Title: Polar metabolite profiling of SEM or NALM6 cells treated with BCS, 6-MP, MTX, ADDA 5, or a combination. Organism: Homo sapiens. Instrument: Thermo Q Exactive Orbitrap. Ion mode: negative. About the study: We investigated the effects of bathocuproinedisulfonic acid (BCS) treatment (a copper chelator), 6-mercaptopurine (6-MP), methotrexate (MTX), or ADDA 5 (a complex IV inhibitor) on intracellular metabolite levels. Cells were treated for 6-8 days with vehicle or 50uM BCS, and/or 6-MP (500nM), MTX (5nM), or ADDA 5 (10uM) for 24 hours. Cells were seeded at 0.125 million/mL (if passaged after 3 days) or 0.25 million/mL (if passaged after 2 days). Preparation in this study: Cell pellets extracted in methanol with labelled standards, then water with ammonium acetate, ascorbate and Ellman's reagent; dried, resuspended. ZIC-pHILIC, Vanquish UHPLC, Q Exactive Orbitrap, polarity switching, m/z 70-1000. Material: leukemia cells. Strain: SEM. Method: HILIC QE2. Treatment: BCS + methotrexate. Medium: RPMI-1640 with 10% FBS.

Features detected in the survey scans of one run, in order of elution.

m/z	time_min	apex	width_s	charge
439.985	11.19	3.2e5	12	-
259.985	11.19	2.2e5	4	-
346.056	11.19	2.2e5	25	-
328.031	11.19	2.2e5	6	-
363.088	11.19	2.0e5	6	-
207.094	11.19	1.9e5	13	-
506.028	11.19	1.9e5	13	-
105.758	11.19	1.8e5	22	-
228.985	11.19	1.8e5	12	-
242.177	11.19	1.6e5	6	-
244.962	11.19	1.5e5	11	-
281.051	11.21	2.3e5	15	-
135.026	11.21	1.8e6	9	-
135.073	11.21	1.4e6	12	-
157.013	11.21	5.2e5	43	-
207.007	11.21	3.2e5	16	-
281.464	11.21	2.9e5	12	-
176.021	11.21	2.1e5	9	-
151.053	11.21	1.7e5	15	-
393.906	11.21	1.7e5	15	-
549.987	11.21	1.6e5	13	-
227.202	11.21	1.6e5	7	-
423.000	11.23	4.1e5	23	-
402.996	11.24	8.5e5	13	1
135.057	11.24	2.5e5	10	-
130.024	11.24	1.9e5	29	-
364.072	11.26	2.4e5	28	-
303.036	11.26	2.8e5	18	-
104.036	11.26	2.8e5	12	-
458.040	11.26	2.6e5	16	1
334.042	11.26	2.3e5	11	-
363.069	11.29	1.9e6	31	-
266.052	11.29	3.5e5	13	-
362.052	11.29	2.3e5	12	1
352.042	11.29	1.5e5	41	-
362.085	11.31	1.1e6	33	-
228.997	11.31	6.6e5	45	-
319.044	11.31	5.3e5	21	-
99.009	11.31	5.1e5	10	-
309.047	11.31	3.8e5	12	-
185.113	11.31	2.2e5	445	-
136.037	11.31	1.9e5	9	-
380.037	11.31	1.8e5	23	-
336.077	11.33	2.8e5	13	1
368.009	11.33	1.4e6	13	1
333.058	11.33	2.8e5	13	-
704.004	11.33	1.8e5	10	-
292.087	11.33	1.7e5	15	-
576.031	11.33	1.6e5	13	-
335.074	11.36	2.1e6	13	-
156.031	11.36	4.2e5	22	-
143.109	11.36	2.8e5	283	-
261.073	11.36	2.6e5	14	-
135.023	11.36	2.0e5	13	-
582.077	11.36	2.0e5	26	-
543.095	11.36	1.8e5	12	-
93.035	11.36	1.7e5	98	-
197.019	11.36	1.5e5	9	-
88.040	11.38	8.8e5	12	-
158.011	11.38	7.0e5	13	-
114.021	11.38	4.5e5	13	-
317.016	11.38	4.2e5	12	1
363.038	11.38	4.2e5	18	-
267.036	11.38	1.5e5	16	-
351.038	11.41	1.4e6	42	-
357.970	11.41	1.0e6	15	1
241.012	11.41	8.9e5	11	-
478.084	11.41	2.9e5	21	-
254.991	11.41	2.9e5	6	-
372.004	11.41	2.9e5	11	1
357.056	11.41	1.7e5	6	-
346.042	11.41	1.6e5	34	-
275.041	11.41	1.6e5	26	-
259.022	11.41	1.5e5	14	-
201.053	11.43	1.9e6	12	1
128.000	11.43	1.9e6	18	-
417.059	11.43	2.5e5	9	-
245.041	11.43	2.2e5	10	-
459.001	11.43	2.1e5	41	-
134.990	11.46	4.8e5	15	-
157.027	11.46	2.0e5	16	-
261.949	11.48	1.1e6	16	-
391.033	11.48	1.8e5	29	-
141.021	11.48	1.7e5	30	-
341.073	11.50	9.3e5	13	1
116.037	11.53	1.7e5	88	-
362.997	11.53	1.5e5	13	-
237.026	11.55	3.6e5	23	-
421.043	11.56	1.1e6	23	-
359.074	11.56	1.1e6	15	1
206.031	11.56	1.1e6	16	1
303.084	11.56	8.7e5	12	1
134.047	11.56	8.3e5	13	-
285.073	11.56	6.4e5	11	1
403.032	11.56	5.0e5	19	-
135.073	11.56	3.8e5	15	-
451.074	11.56	3.3e5	18	1
214.017	11.56	2.3e5	28	-
162.042	11.56	1.5e5	18	-
404.028	11.58	1.9e6	21	1
